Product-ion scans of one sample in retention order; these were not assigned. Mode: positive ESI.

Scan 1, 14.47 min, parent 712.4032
abundant [>20%]: 287.081, 305.094 | less abundant [5-20%]: 288.084, 306.099, 408.314 | low abundance [<5%]: 307.104, 354.278, 372.293, 409.318

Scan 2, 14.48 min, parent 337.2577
abundant [>20%]: 47.985, 95.082, 101.050, 123.109, 131.077, 133.068, 162.097, 258.163, 270.082, 283.126, 283.206, 299.242, 301.219, 318.197, 319.233, 320.192, 321.163, 329.080

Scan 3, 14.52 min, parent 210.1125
abundant [>20%]: 115.052, 117.059 | less abundant [5-20%]: 89.031, 90.042, 102.041, 114.038, 116.052, 118.051, 128.051, 130.061, 140.049, 141.062, 142.063, 143.049 | low abundance [<5%]: 98.054, 107.007, 129.063, 157.069

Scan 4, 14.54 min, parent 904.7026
abundant [>20%]: 426.335, 427.307, 428.326, 480.377, 481.376, 482.372, 502.347, 889.687 | less abundant [5-20%]: 287.123, 430.291, 444.357, 445.370, 446.363, 462.349, 481.219, 499.168, 500.154, 501.302

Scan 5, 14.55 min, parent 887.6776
abundant [>20%]: 337.256, 412.309, 413.325, 466.342, 480.376, 481.359, 482.366, 873.612 | less abundant [5-20%]: 425.198, 426.356, 430.334, 448.308, 467.333, 481.118, 482.218, 483.283, 873.110, 874.648

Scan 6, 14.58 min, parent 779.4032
abundant [>20%]: 326.093, 372.098, 373.102 | less abundant [5-20%]: 327.095, 344.097, 374.103 | low abundance [<5%]: 298.095, 345.098, 354.093, 410.052

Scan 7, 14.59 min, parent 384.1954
abundant [>20%]: 104.050, 282.207, 287.113, 294.108, 299.102, 307.189, 308.187, 311.156, 314.129, 322.054, 325.062, 337.200, 339.124, 352.109, 354.190, 357.126, 365.106, 382.254

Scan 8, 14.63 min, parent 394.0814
abundant [>20%]: 96.045, 287.113, 379.173, 392.280, 394.087 | less abundant [5-20%]: 91.049, 97.052, 98.091, 99.092, 261.148, 288.138, 302.105, 306.099, 318.165, 334.152, 350.135, 356.254, 378.111

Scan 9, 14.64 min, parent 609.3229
abundant [>20%]: 110.070, 122.068, 253.111, 281.102, 282.109, 314.080, 315.092, 319.106, 411.285, 412.277, 607.215 | less abundant [5-20%]: 124.087, 283.083, 317.126, 394.084, 415.325, 592.309, 593.206

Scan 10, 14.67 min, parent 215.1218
abundant [>20%]: 102.043, 103.052, 117.054, 118.037, 130.064, 131.059 | less abundant [5-20%]: 89.035, 91.047, 92.055, 95.078, 105.050, 106.070, 115.056, 116.057, 122.085, 143.036, 146.062, 147.080

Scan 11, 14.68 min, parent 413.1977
abundant [>20%]: 130.063, 296.137 | less abundant [5-20%]: 103.051, 131.067, 297.143, 411.314 | low abundance [<5%]: 94.061, 105.065, 171.093, 266.143, 269.170, 284.139, 298.150, 350.077, 352.223, 359.272, 369.153, 396.225

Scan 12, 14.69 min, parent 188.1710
abundant [>20%]: 103.052, 130.062 | less abundant [5-20%]: 89.051, 99.025, 102.034, 107.083, 116.063, 118.051, 128.043, 130.143, 131.046 | low abundance [<5%]: 106.966, 146.056

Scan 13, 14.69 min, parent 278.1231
abundant [>20%]: 91.047, 105.071, 139.074, 143.062, 261.114 | less abundant [5-20%]: 66.979, 67.981, 100.061, 104.043, 115.052, 116.059, 131.061, 258.150, 264.146, 266.862, 276.232

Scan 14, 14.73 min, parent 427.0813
abundant [>20%]: 105.070, 339.237, 353.244, 354.260, 367.077, 371.259, 372.257, 373.271, 380.113, 410.267, 411.268, 427.083 | less abundant [5-20%]: 91.047, 291.210, 295.108, 340.226, 348.110, 410.129

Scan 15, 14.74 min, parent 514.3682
abundant [>20%]: 102.083, 105.063, 268.090, 308.142, 309.123, 312.108, 328.185, 338.152, 339.146, 340.094, 341.199, 353.251, 372.110, 396.132, 495.152, 497.205, 512.144, 512.365

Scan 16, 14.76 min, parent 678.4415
abundant [>20%]: 678.438 | low abundance [<5%]: 98.092, 282.149, 287.126, 340.126, 347.152, 358.103, 380.325, 398.329, 419.143, 472.157, 473.296, 474.268, 542.385, 676.266, 676.427

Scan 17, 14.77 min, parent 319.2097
abundant [>20%]: 301.192 | less abundant [5-20%]: 109.103, 117.049, 272.158, 283.183, 302.187, 303.995, 317.086 | low abundance [<5%]: 130.065, 144.045, 150.015, 253.071, 261.089, 273.108, 275.097, 284.094, 303.019, 303.183

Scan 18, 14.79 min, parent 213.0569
abundant [>20%]: 98.052, 115.051, 116.053 | less abundant [5-20%]: 91.048, 95.076, 96.034, 96.089, 102.037, 103.067, 108.077, 114.071, 128.055, 129.038, 130.043, 138.120, 140.040, 166.061, 168.076

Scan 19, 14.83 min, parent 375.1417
abundant [>20%]: 272.092, 273.100, 301.100, 329.128 | less abundant [5-20%]: 255.093, 271.088, 274.113, 283.087, 298.095, 299.099, 302.097, 327.095, 330.130, 341.246, 345.101, 355.100, 355.268, 373.108

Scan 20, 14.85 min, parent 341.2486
abundant [>20%]: 116.048, 144.043, 145.044, 289.175, 291.041, 310.217, 311.215, 323.220, 328.178, 339.158 | less abundant [5-20%]: 91.046, 107.066, 110.056, 125.996, 259.158, 290.179, 292.034, 298.132

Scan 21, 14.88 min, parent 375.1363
abundant [>20%]: 272.094, 273.099, 301.098, 329.128, 330.134, 373.106 | less abundant [5-20%]: 255.097, 256.113, 270.111, 271.090, 274.104, 298.093, 302.092, 327.097, 345.106, 348.114, 349.100, 355.082

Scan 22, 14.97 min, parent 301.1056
abundant [>20%]: 98.003, 99.019, 126.036, 283.083 | less abundant [5-20%]: 93.064, 97.002, 100.027, 101.020, 130.073, 248.103, 253.022, 255.079, 266.135, 281.061, 283.294, 284.104, 285.178, 299.230

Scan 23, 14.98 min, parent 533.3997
abundant [>20%]: 479.360, 480.368, 497.372, 498.376, 515.379 | less abundant [5-20%]: 98.058, 126.087, 337.251, 481.354, 515.192, 516.392, 517.363 | low abundance [<5%]: 105.072, 144.051, 304.100, 342.183, 531.203, 531.315

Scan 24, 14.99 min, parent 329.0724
abundant [>20%]: 283.062, 311.056, 329.068 | less abundant [5-20%]: 255.082, 256.098, 284.071, 296.032, 297.040 | low abundance [<5%]: 95.041, 115.057, 257.096, 267.077, 268.040, 281.042, 285.093, 310.141, 312.061, 315.039

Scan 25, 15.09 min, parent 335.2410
abundant [>20%]: 317.228, 318.217, 319.067, 335.236 | less abundant [5-20%]: 99.018, 105.059, 107.073, 261.173, 271.095, 271.176, 273.096, 279.168, 289.176, 291.199, 297.221, 299.197, 307.254, 319.228

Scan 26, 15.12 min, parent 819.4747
abundant [>20%]: 130.064, 296.141, 413.194, 414.197 | less abundant [5-20%]: 131.066, 297.139, 415.195, 416.128 | low abundance [<5%]: 284.151, 285.147, 343.239, 363.268, 378.161, 396.143, 397.183, 416.275, 417.166, 549.460

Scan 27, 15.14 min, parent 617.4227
abundant [>20%]: 211.145, 353.250, 354.256, 371.262, 389.276, 390.278, 407.274 | less abundant [5-20%]: 110.055, 288.250, 302.153, 307.254, 313.224, 408.292, 415.245, 453.122, 572.159, 600.257, 615.332

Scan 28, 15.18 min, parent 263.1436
abundant [>20%]: 103.056, 130.060, 261.116 | less abundant [5-20%]: 91.040, 95.088, 98.052, 99.070, 105.044, 106.072, 107.058, 109.029, 113.052, 114.029, 115.055, 120.084, 121.063, 134.071, 147.089

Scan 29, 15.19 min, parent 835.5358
abundant [>20%]: 429.262, 430.258 | less abundant [5-20%]: 312.171, 370.116, 377.140, 385.135, 396.330, 428.120, 431.245, 432.115, 433.132, 470.297, 575.289, 835.528 | low abundance [<5%]: 394.121, 428.235, 459.134, 582.095

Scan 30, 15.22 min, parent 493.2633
abundant [>20%]: 493.259 | less abundant [5-20%]: 307.118, 348.152, 395.297, 413.321 | low abundance [<5%]: 91.042, 105.057, 109.091, 265.110, 280.155, 319.121, 346.128, 352.178, 396.307, 417.160, 440.335, 448.139, 491.174

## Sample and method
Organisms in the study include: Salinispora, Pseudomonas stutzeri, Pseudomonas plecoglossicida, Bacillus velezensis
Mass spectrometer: micrOTOF-Q II
Preparation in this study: Cultivation in A1 liquid medium, ethyl acetate extraction, LC-MS on micrOTOF-Q II.
Sample: extract: ethyl acetate; medium: A1 liquid medium; material: culture extract
Study: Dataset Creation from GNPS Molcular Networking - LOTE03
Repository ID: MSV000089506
